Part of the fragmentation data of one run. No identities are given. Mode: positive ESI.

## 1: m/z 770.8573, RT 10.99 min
[129.9894 11]; [158.9624 33]; [177.0508 10]; [197.9743 8]; [226.9480 100]; [227.0023 9]; [265.9693 11]; [271.3226 8]; [294.9402 19]; [310.9660 9]; [320.0267 9]; [337.1044 8]; [360.8789 12]; [362.9244 16]; [363.0107 9]; [364.8865 11]; [364.9321 11]; [365.1374 11]; [421.1037 9]; [430.9184 26]; [431.9057 12]; [433.9930 11]; [455.2849 8]; [469.9164 11]; [498.9002 48]; [498.9368 10]; [499.8982 16]; [500.9047 8]; [566.8880 19]; [634.8599 17]; [655.8211 9]; [699.4720 8]; [702.8627 10]; [703.8479 9]; [766.4826 9]; [767.3314 9]

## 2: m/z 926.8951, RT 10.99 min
[200.9539 4]; [216.9210 3]; [217.9277 3]; [226.9479 11]; [261.1130 3]; [265.9606 4]; [314.1858 4]; [362.2451 3]; [362.9252 4]; [418.9214 3]; [430.9083 4]; [436.8795 3]; [441.2946 5]; [442.3128 3]; [446.0965 3]; [447.9144 3]; [448.9259 3]; [455.3068 4]; [480.4348 3]; [493.1342 3]; [494.5631 100]; [495.5663 38]; [496.5686 10]; [499.3058 3]; [508.5771 7]; [511.6022 3]; [514.7945 3]; [522.5865 3]; [544.8867 3]; [582.8375 4]; [582.8711 3]; [732.3599 3]; [762.3334 3]; [801.3372 3]; [815.5472 3]; [923.0040 4]

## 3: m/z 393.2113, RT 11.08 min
[128.0684 5]; [155.0306 5]; [158.9596 5]; [222.1893 4]; [226.9561 5]; [233.8527 4]; [255.1344 4]; [283.3219 4]; [301.0762 5]; [313.1652 4]; [322.2648 4]; [332.1763 4]; [346.7893 6]; [390.3349 11]; [391.1495 4]; [391.1816 5]; [391.2154 4]; [393.2104 100]

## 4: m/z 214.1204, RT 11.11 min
[92.9000 50]; [158.0962 56]; [169.1362 63]; [171.0883 63]; [183.0876 100]; [184.0935 43]; [198.1293 54]

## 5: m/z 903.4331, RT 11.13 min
[158.9591 4]; [216.9126 2]; [226.9486 20]; [265.9601 3]; [284.2765 2]; [287.0349 2]; [294.9325 2]; [305.8355 2]; [311.9290 2]; [345.0446 2]; [357.8874 2]; [361.1253 2]; [362.9223 5]; [362.9702 2]; [363.9430 2]; [379.1984 2]; [430.9084 5]; [449.1671 2]; [494.5563 4]; [498.9821 3]; [523.5844 2]; [564.2730 3]; [565.2190 3]; [565.2582 2]; [566.8875 3]; [575.2556 4]; [576.2933 2]; [595.1462 2]; [626.2756 2]; [634.8871 4]; [702.8574 2]; [770.8371 3]; [775.3093 3]; [823.7827 2]; [901.5630 2]; [903.4260 100]

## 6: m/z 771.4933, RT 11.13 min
[158.9627 29]; [181.1584 7]; [197.9683 7]; [213.9533 8]; [226.9487 64]; [227.9453 7]; [230.1050 8]; [236.9851 9]; [252.8686 7]; [265.9606 7]; [266.9640 7]; [296.8629 7]; [315.1537 7]; [360.0406 8]; [362.9248 16]; [363.9600 10]; [401.3210 11]; [430.9128 42]; [455.3206 7]; [457.8434 9]; [466.5424 7]; [498.8976 22]; [503.5184 9]; [566.8871 36]; [619.2703 7]; [634.8759 15]; [636.8948 8]; [701.4026 8]; [702.4062 7]; [702.8722 8]; [751.6946 8]; [768.6621 7]; [769.4309 10]; [769.4872 7]; [769.5508 8]; [771.4890 100]

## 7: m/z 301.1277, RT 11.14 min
[44.9245 8]; [184.8890 7]; [208.9637 12]; [217.0768 8]; [225.0697 9]; [253.8701 9]; [258.2781 10]; [299.1432 11]; [299.1949 10]; [301.1233 100]

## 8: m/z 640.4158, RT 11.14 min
[135.0048 19]; [138.1001 16]; [186.0804 22]; [190.0600 15]; [231.0600 17]; [236.9973 19]; [254.8447 17]; [255.2261 16]; [270.9822 30]; [271.2215 16]; [287.1597 16]; [297.0035 18]; [304.9833 24]; [318.2601 19]; [336.9223 16]; [359.1989 16]; [362.9204 16]; [371.1834 15]; [375.1976 16]; [381.2554 20]; [393.1888 18]; [440.2147 18]; [460.2954 19]; [469.9146 18]; [487.2610 16]; [488.8615 17]; [508.9415 21]; [569.3112 17]; [570.3267 24]; [571.4490 17]; [618.4979 15]; [620.6827 29]; [625.5168 19]; [638.3704 15]; [638.4072 23]; [640.4099 100]

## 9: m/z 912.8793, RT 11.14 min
[106.9475 6]; [165.0143 5]; [167.0712 5]; [197.9746 5]; [226.9512 11]; [227.1977 5]; [227.9483 6]; [270.3306 8]; [304.9679 6]; [336.9186 7]; [362.9315 5]; [396.2019 6]; [401.9445 7]; [406.8142 5]; [407.8546 5]; [436.9760 5]; [441.2970 6]; [477.3258 6]; [480.5414 8]; [494.5634 100]; [495.5674 40]; [496.5695 7]; [505.2528 6]; [507.1829 5]; [508.9909 5]; [520.4557 5]; [569.2957 5]; [673.8970 5]; [713.3647 6]; [739.4775 5]; [782.0629 5]; [808.3007 5]; [813.8273 5]; [843.5627 7]; [844.4590 5]; [845.5988 8]

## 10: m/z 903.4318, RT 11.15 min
[135.1132 4]; [158.9616 11]; [165.0092 4]; [218.9194 4]; [226.9492 34]; [227.0837 4]; [280.1439 4]; [288.1015 4]; [291.0549 4]; [294.9391 10]; [301.1995 4]; [337.0173 4]; [362.9261 8]; [363.9458 4]; [430.9164 18]; [456.8389 5]; [469.3311 5]; [471.2877 4]; [472.8835 6]; [487.2347 4]; [494.5624 9]; [515.2321 7]; [521.2530 5]; [541.9137 5]; [551.2526 4]; [559.9129 4]; [561.9823 4]; [575.2713 5]; [607.2686 4]; [634.8749 6]; [661.2999 5]; [770.9871 4]; [779.3214 4]; [838.8088 5]; [899.6091 6]; [903.4252 100]

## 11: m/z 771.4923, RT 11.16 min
[129.9846 9]; [158.9649 15]; [223.1389 8]; [226.9503 100]; [227.9514 15]; [242.9262 7]; [307.2015 9]; [327.1881 12]; [339.2426 8]; [347.1774 8]; [362.9241 22]; [364.9252 8]; [366.0172 7]; [412.2437 7]; [430.9135 24]; [431.9157 7]; [438.4834 8]; [441.3054 9]; [492.3134 9]; [494.5584 15]; [495.5691 7]; [495.9457 7]; [498.8954 50]; [541.4227 8]; [559.3290 8]; [564.9304 9]; [566.8840 11]; [611.7794 8]; [621.1440 8]; [634.8700 11]; [701.3767 10]; [702.8447 8]; [702.8812 8]; [769.4352 9]; [769.4814 7]; [771.4869 93]

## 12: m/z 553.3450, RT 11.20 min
[111.1145 4]; [122.0962 4]; [156.0705 3]; [187.1140 4]; [190.8488 3]; [199.0856 3]; [226.9532 6]; [227.9609 3]; [236.0520 4]; [254.2768 3]; [255.1599 3]; [265.9627 6]; [287.1464 3]; [311.0024 4]; [344.3913 4]; [349.0535 4]; [352.8051 6]; [356.3499 4]; [441.2155 8]; [467.1842 3]; [478.4233 3]; [482.2601 4]; [497.2772 100]; [497.4106 4]; [497.8013 4]; [498.2818 44]; [498.4899 3]; [499.0766 5]; [499.2809 8]; [500.2912 4]; [508.5655 3]; [513.3209 3]; [550.6290 19]; [551.3532 67]; [551.6321 9]; [551.8403 6]

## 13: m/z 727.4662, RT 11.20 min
[184.8854 9]; [226.9489 9]; [237.1143 5]; [252.8752 14]; [253.1798 6]; [271.1565 5]; [316.1092 5]; [320.8704 5]; [407.2568 7]; [425.2899 6]; [430.9153 5]; [456.8387 7]; [469.9385 6]; [488.8582 5]; [488.9682 8]; [524.3510 6]; [524.8354 5]; [539.3649 5]; [542.9022 5]; [589.1418 6]; [595.8615 6]; [612.3076 7]; [657.3627 7]; [659.3863 5]; [660.8023 8]; [661.4816 5]; [661.8174 5]; [685.4359 10]; [686.4221 8]; [686.5280 5]; [702.8494 6]; [724.4818 8]; [724.9647 6]; [725.4461 5]; [725.6218 5]; [727.4595 100]

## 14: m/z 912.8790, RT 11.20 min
[219.0995 4]; [219.1290 4]; [226.9501 22]; [227.9579 5]; [231.1665 5]; [265.9505 4]; [299.0555 4]; [301.1829 4]; [355.2536 4]; [360.2492 4]; [362.9290 4]; [371.8288 5]; [423.3261 4]; [439.1473 4]; [441.8835 4]; [456.3168 4]; [466.5305 4]; [470.3445 4]; [480.5509 7]; [487.5257 4]; [494.5652 100]; [495.4992 4]; [495.5667 37]; [496.5690 17]; [533.8875 4]; [608.9042 8]; [610.0737 6]; [633.3329 4]; [679.4435 4]; [731.9212 4]; [733.7532 5]; [842.3511 4]; [909.5554 6]; [909.6262 4]; [910.5330 4]; [910.8307 5]

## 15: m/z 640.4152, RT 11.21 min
[108.0766 13]; [133.0806 11]; [158.9596 18]; [159.9634 11]; [194.0600 10]; [226.9478 19]; [230.9849 14]; [232.9796 10]; [258.1380 11]; [259.1142 11]; [268.2996 11]; [276.1810 11]; [283.2746 11]; [300.9705 22]; [311.3008 10]; [315.2287 13]; [352.8007 11]; [367.0735 14]; [391.1913 10]; [415.1837 13]; [437.7595 10]; [441.2603 12]; [467.3262 13]; [551.3660 10]; [555.3691 14]; [557.2657 10]; [563.4046 10]; [569.3182 35]; [570.3233 19]; [575.1293 12]; [620.6739 13]; [627.8999 14]; [636.6631 11]; [637.3896 20]; [638.5243 13]; [640.4113 100]

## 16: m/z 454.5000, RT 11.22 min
[133.0829 3]; [184.8856 6]; [195.1261 3]; [216.9278 5]; [229.2700 4]; [230.2492 4]; [239.1506 3]; [252.8679 3]; [252.9740 3]; [254.2841 6]; [255.2854 5]; [282.9531 3]; [287.0693 3]; [315.1015 3]; [321.1434 3]; [329.1710 3]; [340.0649 3]; [345.2043 4]; [368.8794 3]; [379.1915 4]; [380.3706 3]; [381.3300 3]; [385.1808 3]; [386.2508 3]; [387.0296 3]; [394.2283 3]; [399.8321 3]; [413.2433 3]; [421.2361 3]; [436.4861 4]; [437.4879 4]; [450.3838 3]; [451.1276 3]; [452.3078 3]; [452.5220 17]; [454.4969 100]

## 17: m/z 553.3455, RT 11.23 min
[123.0460 6]; [129.9877 7]; [199.0941 6]; [200.1064 7]; [215.0907 7]; [226.9493 7]; [227.9518 8]; [239.1445 7]; [265.9550 8]; [298.3503 8]; [301.2935 7]; [317.0973 6]; [334.6763 7]; [345.2857 8]; [379.2845 7]; [405.9244 7]; [425.2120 6]; [442.2109 6]; [472.9277 9]; [481.2552 7]; [492.5728 8]; [497.2791 49]; [498.2821 26]; [499.2855 10]; [519.3269 7]; [533.6483 8]; [538.9166 6]; [545.2142 6]; [550.3149 7]; [550.5853 11]; [550.6296 23]; [551.3513 100]; [551.4744 6]; [551.6268 12]; [551.8194 9]; [553.3467 8]

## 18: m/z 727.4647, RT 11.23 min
[91.0142 6]; [158.9631 6]; [166.0851 6]; [199.1278 7]; [201.0732 6]; [205.0439 5]; [209.0307 6]; [226.9523 20]; [265.9672 6]; [270.9796 6]; [284.8110 6]; [294.2220 7]; [307.1534 7]; [353.9006 6]; [373.9311 6]; [385.1758 6]; [399.1001 6]; [405.2109 6]; [447.9078 5]; [454.4958 9]; [495.3132 7]; [512.3017 5]; [525.8287 7]; [538.4177 5]; [612.8692 7]; [654.4482 5]; [657.3887 5]; [658.3736 5]; [658.5280 6]; [685.4375 10]; [686.0535 5]; [686.4417 9]; [723.4382 10]; [725.4026 7]; [725.4601 6]; [727.4585 100]

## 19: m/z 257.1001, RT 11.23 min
[120.9860 9]; [147.1122 7]; [163.0722 6]; [168.0893 7]; [186.1107 7]; [189.0802 6]; [214.1179 14]; [225.0732 8]; [255.1217 8]; [255.1485 5]; [255.1863 7]; [257.0992 100]

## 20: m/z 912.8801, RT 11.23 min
[133.9891 6]; [135.0002 6]; [155.0849 7]; [158.9681 7]; [200.9434 6]; [226.9512 16]; [241.1524 7]; [265.9593 8]; [273.1825 6]; [296.1027 6]; [304.9710 7]; [325.0215 6]; [326.3145 7]; [379.9244 7]; [401.9421 7]; [405.1468 6]; [430.9150 11]; [431.9116 6]; [472.9118 7]; [480.5438 6]; [493.5960 6]; [494.5641 100]; [494.8438 6]; [495.5683 52]; [496.5735 9]; [500.4960 6]; [508.5610 6]; [557.4912 6]; [605.8887 8]; [724.7503 7]; [751.7018 8]; [780.9185 7]; [836.8377 6]; [857.3674 7]; [871.5171 6]; [909.6543 6]

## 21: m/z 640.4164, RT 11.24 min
[159.9735 15]; [200.9576 10]; [226.9500 13]; [232.9827 11]; [235.1996 12]; [244.1349 11]; [275.2226 11]; [284.2758 13]; [300.8376 10]; [312.3060 10]; [313.1049 11]; [319.0851 12]; [362.9288 17]; [369.2694 11]; [430.9277 14]; [433.2528 11]; [452.4729 12]; [454.4959 12]; [470.9344 12]; [498.8899 10]; [499.3034 11]; [520.5840 10]; [537.9652 13]; [554.5251 13]; [555.3644 11]; [568.9741 12]; [569.3131 25]; [570.3071 11]; [571.4710 11]; [605.3732 11]; [620.4560 10]; [637.3240 11]; [637.3968 14]; [637.4704 13]; [638.5913 14]; [640.4122 100]

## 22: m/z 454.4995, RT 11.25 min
[139.1124 9]; [175.1548 7]; [182.8905 7]; [184.8881 8]; [226.2530 16]; [226.9638 9]; [228.2640 9]; [230.2513 8]; [231.0873 8]; [254.2808 6]; [267.2731 8]; [275.0999 7]; [283.1736 7]; [289.0897 6]; [290.8309 7]; [317.9585 10]; [320.8516 7]; [324.3502 8]; [352.2805 8]; [367.1414 7]; [372.1390 9]; [387.1111 8]; [388.8596 8]; [412.3731 6]; [413.2587 8]; [451.1985 9]; [452.3958 7]; [452.4698 5]; [452.5188 39]; [454.4965 100]

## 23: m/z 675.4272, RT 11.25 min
[133.0643 6]; [158.9668 11]; [159.9707 7]; [226.9507 25]; [227.9544 6]; [247.0414 6]; [265.9579 7]; [291.2316 7]; [303.1378 8]; [307.2260 8]; [336.9218 7]; [354.2445 6]; [359.2707 8]; [362.9343 7]; [362.9811 7]; [387.1894 8]; [403.9370 6]; [404.9097 5]; [406.9468 8]; [419.1820 8]; [425.1167 6]; [430.9090 11]; [472.9203 6]; [475.9832 6]; [494.0196 7]; [505.3290 7]; [538.9109 6]; [543.3696 7]; [551.1873 6]; [591.4667 6]; [672.3939 10]; [672.4897 6]; [673.3976 6]; [673.4881 6]; [673.6178 6]; [675.4193 100]

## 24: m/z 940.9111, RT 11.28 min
[132.9858 7]; [158.9628 12]; [195.0584 8]; [226.9491 100]; [227.0021 8]; [265.9638 11]; [269.3033 9]; [300.9569 8]; [341.0659 9]; [353.0905 8]; [362.9199 18]; [364.9279 15]; [389.0311 8]; [390.9925 9]; [405.9825 8]; [430.9134 12]; [494.5636 94]; [495.5667 56]; [496.5742 8]; [500.9077 8]; [520.5814 8]; [522.5938 27]; [523.5959 16]; [535.1686 9]; [556.8119 8]; [558.9885 8]; [566.8831 12]; [634.8646 15]; [673.8850 11]; [674.8875 11]; [683.4719 8]; [702.8633 12]; [770.8466 17]; [936.7898 8]; [937.7038 9]; [938.9171 8]

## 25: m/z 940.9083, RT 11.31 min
[129.9781 10]; [158.9629 10]; [185.1988 9]; [200.9455 8]; [226.9491 63]; [231.1263 10]; [301.1749 9]; [304.9690 8]; [320.8784 12]; [362.9274 19]; [401.9368 10]; [430.9126 14]; [437.2137 9]; [472.9130 9]; [494.5615 100]; [495.4863 9]; [495.5658 50]; [496.5705 39]; [497.5686 15]; [498.8986 19]; [508.5789 19]; [522.6011 21]; [523.5966 32]; [524.6034 9]; [537.8940 9]; [566.8821 13]; [568.0561 8]; [634.8657 11]; [702.8546 11]; [768.8486 9]; [770.8201 9]; [801.6699 9]; [809.8697 12]; [810.1113 8]; [874.5013 9]; [937.8940 8]

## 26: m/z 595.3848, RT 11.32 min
[142.0529 6]; [158.9615 6]; [195.1731 6]; [226.9510 15]; [242.9202 7]; [252.8741 10]; [256.0060 6]; [257.0962 7]; [268.2993 6]; [304.1431 6]; [321.9710 6]; [324.3325 7]; [362.9232 7]; [376.1933 6]; [378.3698 7]; [388.8455 9]; [389.8495 6]; [392.2662 6]; [407.3286 9]; [430.9011 6]; [432.9126 6]; [460.8768 6]; [469.2466 6]; [505.4278 6]; [509.2922 6]; [525.2894 7]; [526.2990 10]; [542.2710 6]; [558.3414 8]; [559.1271 6]; [574.5655 6]; [592.8668 7]; [593.3849 11]; [593.4839 11]; [593.8365 6]; [595.3800 100]

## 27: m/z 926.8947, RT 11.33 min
[158.9609 7]; [200.9488 6]; [216.9275 7]; [226.9518 23]; [227.9516 6]; [237.1079 6]; [243.9338 7]; [268.9647 6]; [281.2545 8]; [320.8577 8]; [333.3264 6]; [362.9217 15]; [366.9053 6]; [378.8578 7]; [380.1179 6]; [481.5623 9]; [493.7766 8]; [494.5623 100]; [495.5682 43]; [496.5577 6]; [498.8893 6]; [508.5861 11]; [509.5861 8]; [516.9070 6]; [521.2532 6]; [542.2803 6]; [556.8506 7]; [566.8836 8]; [620.4651 6]; [656.4755 7]; [735.9158 7]; [812.9028 6]; [857.5527 6]; [859.5123 10]; [906.7555 7]; [924.0875 8]

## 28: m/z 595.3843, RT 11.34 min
[156.0751 7]; [158.9583 7]; [165.0476 6]; [184.0714 8]; [185.8905 9]; [195.0535 7]; [207.1723 6]; [226.9497 16]; [252.8866 10]; [254.2789 7]; [256.9684 9]; [268.2926 7]; [310.3142 6]; [319.2232 6]; [320.8571 7]; [333.9515 9]; [362.9232 28]; [388.8596 8]; [400.1975 7]; [401.9873 7]; [437.2341 6]; [451.2493 8]; [464.5199 7]; [469.2462 6]; [470.2643 8]; [473.2169 7]; [493.5411 6]; [514.2312 7]; [520.5831 7]; [524.8286 9]; [525.2888 14]; [526.2917 10]; [526.9236 7]; [538.5948 8]; [593.3718 8]; [595.3824 100]

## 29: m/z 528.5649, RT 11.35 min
[122.0938 3]; [128.1085 4]; [158.9644 4]; [185.8878 4]; [189.0845 3]; [226.9506 24]; [227.9556 5]; [239.2548 4]; [240.2620 4]; [242.2842 6]; [254.2812 3]; [255.2830 7]; [270.2718 6]; [282.3152 9]; [283.3136 6]; [295.3149 4]; [305.3520 4]; [312.1154 3]; [312.2807 4]; [312.3232 40]; [313.3259 5]; [322.3495 4]; [326.3342 6]; [340.3538 33]; [341.3594 17]; [354.3766 3]; [355.3767 5]; [362.9167 4]; [378.4509 3]; [508.5384 4]; [509.5465 5]; [518.3285 4]; [525.2871 20]; [526.2917 15]; [526.5530 100]; [526.8340 7]

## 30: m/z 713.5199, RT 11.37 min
[134.0189 10]; [135.0022 9]; [158.9603 8]; [226.9513 16]; [227.9545 8]; [235.2053 9]; [251.2008 8]; [254.2478 8]; [272.1566 9]; [301.2135 9]; [304.9974 8]; [311.0089 8]; [343.9623 8]; [377.0970 8]; [379.9160 17]; [405.0179 8]; [430.9040 11]; [443.3064 8]; [458.0352 9]; [461.0262 8]; [513.3397 8]; [522.5897 19]; [523.5856 8]; [554.3882 9]; [566.8813 8]; [579.3172 8]; [583.0406 9]; [586.4626 8]; [637.4306 9]; [639.3919 8]; [661.3748 9]; [709.6275 14]; [710.9695 10]; [711.0491 8]; [711.4191 36]; [713.5131 100]

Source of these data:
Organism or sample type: Cyanobacteria
MS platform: maXis
Preparation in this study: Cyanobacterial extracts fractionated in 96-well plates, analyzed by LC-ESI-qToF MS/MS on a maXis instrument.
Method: LC-ESI-qToF MS/MS, maXis
Project: Cyanobacteria
